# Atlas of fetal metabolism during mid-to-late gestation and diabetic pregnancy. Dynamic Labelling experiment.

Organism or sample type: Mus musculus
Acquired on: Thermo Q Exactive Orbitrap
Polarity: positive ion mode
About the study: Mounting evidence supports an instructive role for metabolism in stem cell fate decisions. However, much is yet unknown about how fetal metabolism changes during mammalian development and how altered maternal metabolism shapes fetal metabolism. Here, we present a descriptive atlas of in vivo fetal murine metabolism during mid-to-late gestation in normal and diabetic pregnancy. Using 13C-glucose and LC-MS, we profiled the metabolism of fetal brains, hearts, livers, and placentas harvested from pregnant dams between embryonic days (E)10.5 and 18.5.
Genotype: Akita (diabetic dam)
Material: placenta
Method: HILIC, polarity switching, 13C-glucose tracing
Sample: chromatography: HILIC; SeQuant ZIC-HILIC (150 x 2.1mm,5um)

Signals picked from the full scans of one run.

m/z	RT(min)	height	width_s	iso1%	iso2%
364.8643	0.24	3.1e3	55	-	-
291.1691	0.24	3.0e3	75	-	-
199.1324	0.24	1.9e3	31	-	-
120.0236	0.30	2.0e3	34	-	-
212.1051	0.42	8.9e3	24	-	-
166.0859	0.42	1.9e3	17	-	-
309.9828	0.42	1.7e3	24	-	-
100.0759	0.47	3.6e4	24	-	-
294.8722	0.47	7.2e3	69	-	-
180.8955	0.47	3.8e3	34	-	-
392.8227	0.47	3.5e3	45	-	-
302.8902	0.47	3.3e3	58	-	-
215.1635	0.47	2.9e3	58	-	-
193.1220	0.47	2.2e3	48	-	-
348.8413	0.47	2.1e3	58	-	-
285.1797	0.47	2.0e3	48	-	-
82.9453	0.53	5.6e3	51	-	-
286.8591	0.53	5.4e3	48	-	-
456.7971	0.53	3.7e3	51	-	-
458.7942	0.53	2.5e3	38	-	-
300.2006	0.53	2.2e3	58	-	-
171.1199	0.53	2.0e3	38	-	-
177.1269	0.59	2.3e3	34	-	-
134.0598	0.59	2.0e3	27	-	-
416.2127	0.59	1.9e3	31	-	-
191.0528	0.64	2.3e3	55	-	-
342.8827	0.64	2.3e3	34	-	-
410.7888	0.64	2.2e3	31	-	-
280.1611	0.64	1.8e3	31	-	-
292.0344	0.70	8.3e3	55	-	-
178.8985	0.70	4.9e3	38	-	-
452.3195	0.70	2.2e3	38	-	-
213.1478	0.70	2.2e3	61	-	-
80.9482	0.76	1.4e4	55	-	-
294.0315	0.76	3.9e3	55	-	-
349.9928	0.76	2.6e3	34	-	-
227.1384	0.76	2.3e3	31	-	-
224.1272	0.76	2.2e3	27	-	-
237.1840	0.76	2.0e3	51	-	-
90.0916	0.81	4.1e4	14	-	-
172.1095	0.81	2.2e3	58	-	-
297.2409	0.81	2.1e3	17	-	-
152.1065	0.81	2.1e3	51	-	-
244.8696	0.81	2.0e3	31	-	-
100.0759	0.87	3.5e4	14	-	-
258.2421	0.87	2.0e3	27	-	-
179.1426	0.87	1.8e3	27	-	-
424.3612	0.87	1.7e3	41	-	-
79.0229	0.87	1.7e3	14	-	-
112.0761	0.93	7.7e3	54	-	-
88.1124	0.93	1.8e3	27	-	-
112.0951	0.98	3.5e3	24	-	-
240.1220	0.98	2.4e3	34	-	-
265.1648	0.98	1.8e3	51	-	-
212.1027	1.04	6.9e3	31	-	-
214.1792	1.04	2.3e3	30	-	-
272.2573	1.04	2.2e3	31	-	-
158.0960	1.10	2.6e3	37	-	-
90.0916	1.16	3.8e4	20	-	-
87.0444	1.16	2.5e3	65	-	-
121.0647	1.16	2.3e3	31	-	-
297.1585	1.16	2.2e3	30	-	-
126.1024	1.16	2.0e3	37	-	-
328.8877	1.16	1.9e3	24	-	-
88.0760	1.21	8.1e4	37	-	-
112.1248	1.21	6.7e3	37	-	-
402.8807	1.21	3.2e3	34	-	-
424.8623	1.21	3.1e3	31	-	-
326.8802	1.21	2.8e3	34	-	-
507.9775	1.21	2.7e3	23	-	-
160.9009	1.21	2.5e3	31	-	-
243.9358	1.21	2.4e3	75	-	-
207.1739	1.21	2.3e3	23	-	-
210.1120	1.21	2.3e3	61	-	-
229.1987	1.21	1.8e3	41	-	-
446.8445	1.27	1.0e4	34	-	-
362.0220	1.27	7.1e3	41	-	-
552.8081	1.27	4.6e3	34	-	-
366.8722	1.27	4.5e3	48	-	-
423.9593	1.27	3.9e3	37	-	-
402.0140	1.27	3.7e3	37	-	-
199.0959	1.27	2.5e3	54	-	-
592.8000	1.27	2.3e3	24	-	-
112.2076	1.27	2.1e3	20	-	-
150.0909	1.27	1.7e3	20	-	-
380.8732	1.32	1.5e4	37	-	-
356.8544	1.32	4.5e3	41	-	-
202.9329	1.32	2.8e3	27	-	-
314.9015	1.32	2.2e3	20	-	-
252.9963	1.32	2.1e3	68	-	-
382.8754	1.32	1.9e3	24	-	-
288.8955	1.38	4.4e3	37	-	-
344.8905	1.38	4.3e3	31	-	-
396.8469	1.38	3.6e3	31	-	-
412.8698	1.38	3.4e3	30	-	-
255.0682	1.38	3.0e3	61	-	-
372.8773	1.38	2.7e3	20	-	-
126.0549	1.38	2.5e3	68	-	-
346.8981	1.44	2.8e3	37	-	-
462.8176	1.44	2.1e3	34	-	-
250.0502	1.55	5.1e4	13	-	-
235.0800	1.60	2.9e4	13	-	-
236.0722	1.60	1.9e4	13	-	-
212.0842	1.60	1.7e4	54	-	-
163.1114	1.85	7.7e4	21	-	-
205.0855	1.85	7.6e4	31	-	-
725.5536	1.95	6.2e4	9	-	-
313.1422	1.95	5.4e4	29	-	-
139.0750	1.95	4.3e4	16	-	-
115.0753	1.95	3.8e4	13	-	-
127.1115	1.95	3.7e4	13	-	-
135.1013	2.00	8.4e4	29	-	-
204.1225	2.00	7.2e4	10	-	-
122.0963	2.00	5.8e4	10	-	-
172.0964	2.00	4.6e4	13	-	-
313.1745	2.00	3.9e4	13	-	-
85.0278	2.00	3.6e4	13	-	-
140.1066	2.00	2.7e4	13	-	-
136.0754	2.06	8.6e4	10	-	-
116.0706	2.06	8.2e4	10	-	-
104.0530	2.06	8.2e4	13	-	-
132.1016	2.06	8.0e4	10	-	-
144.1016	2.06	7.5e4	33	-	-
282.1418	2.06	7.5e4	10	-	-
185.1169	2.06	4.7e4	13	-	-
185.1280	2.06	4.4e4	10	-	-
85.0651	2.06	2.9e4	10	-	-
83.0859	2.06	2.7e4	10	-	-
154.0859	2.06	1.8e4	19	-	-
190.1069	2.11	6.8e4	19	-	-
193.0943	2.11	5.0e4	29	-	-
156.1016	2.11	4.9e4	16	-	-
141.1131	2.11	4.0e4	86	-	-
151.0961	2.11	2.0e4	30	-	-
213.0936	2.11	1.8e4	33	-	-
234.9170	2.17	5.6e4	67	-	-
202.1796	2.17	4.6e4	36	-	-
146.0597	2.17	3.6e4	13	-	-
212.0840	2.17	3.4e4	27	-	-
233.0914	2.17	3.1e4	26	-	-
255.1444	2.17	2.6e4	16	-	-
120.1018	2.17	2.4e4	109	-	-
84.0812	2.17	1.3e4	16	-	-
292.0346	2.17	1.2e4	16	-	-
187.1260	2.17	9.1e3	129	-	-
90.0916	2.22	4.7e4	161	-	-
296.0504	2.22	9.0e3	57	-	-
112.1080	2.27	3.1e4	17	-	-
197.0891	2.27	1.1e4	16	-	-
170.0808	2.27	7.9e3	112	-	-
336.2286	2.27	6.5e3	26	-	-
362.0214	2.27	6.2e3	50	-	-
208.1538	2.33	3.3e4	33	-	-
134.0809	2.33	2.3e4	20	-	-
244.9318	2.33	1.0e4	70	-	-
240.0946	2.33	7.1e3	41	-	-
221.1151	2.33	6.9e3	13	-	-
89.0794	2.33	5.4e3	67	-	-
420.3174	2.33	4.9e3	106	-	-
136.0614	2.39	4.2e4	27	-	-
112.1077	2.39	3.5e4	23	-	-
213.0840	2.39	1.7e4	26	-	-
296.0978	2.39	7.6e3	20	-	-
105.1105	2.39	6.5e3	20	-	-
144.9818	2.44	8.5e4	132	-	-
146.9799	2.44	4.1e4	132	-	-
183.0735	2.44	2.4e4	30	-	-
169.0602	2.44	2.0e4	24	-	-
112.1080	2.50	4.0e4	27	-	-
124.0867	2.50	3.7e4	20	-	-
168.9455	2.50	2.4e4	70	-	-
161.0916	2.50	2.2e4	30	-	-
121.9660	2.50	1.1e4	44	-	-
125.0706	2.56	4.3e4	27	-	-
120.0653	2.56	2.3e4	17	-	-
302.3041	2.56	1.4e4	23	-	-
155.0810	2.56	8.5e3	27	-	-
446.8443	2.56	6.7e3	30	-	-
197.1531	2.56	5.4e3	17	-	-
123.9642	2.56	5.3e3	47	-	-
462.1446	2.56	5.3e3	27	-	-
221.1691	2.61	2.1e4	17	-	-
113.1091	2.61	2.1e4	41	-	-
170.0919	2.61	1.6e4	34	-	-
266.9136	2.61	1.3e4	60	-	-
415.2096	2.61	8.8e3	119	-	-
433.3293	2.61	5.5e3	96	-	-
99.0806	2.61	5.4e3	37	-	-
127.0499	2.66	4.5e4	31	-	-
154.0494	2.66	4.2e4	24	-	-
136.0388	2.66	3.1e4	24	-	-
119.0603	2.66	2.4e4	17	-	-
79.0416	2.66	1.7e4	17	-	-
340.8806	2.66	1.7e4	54	-	-
80.0499	2.66	1.4e4	21	-	-
96.0446	2.66	1.3e4	21	-	-
380.8729	2.66	8.7e3	50	-	-
129.9566	2.66	7.1e3	40	-	-
357.9880	2.66	6.7e3	23	-	-
354.2834	2.66	5.8e3	80	-	-
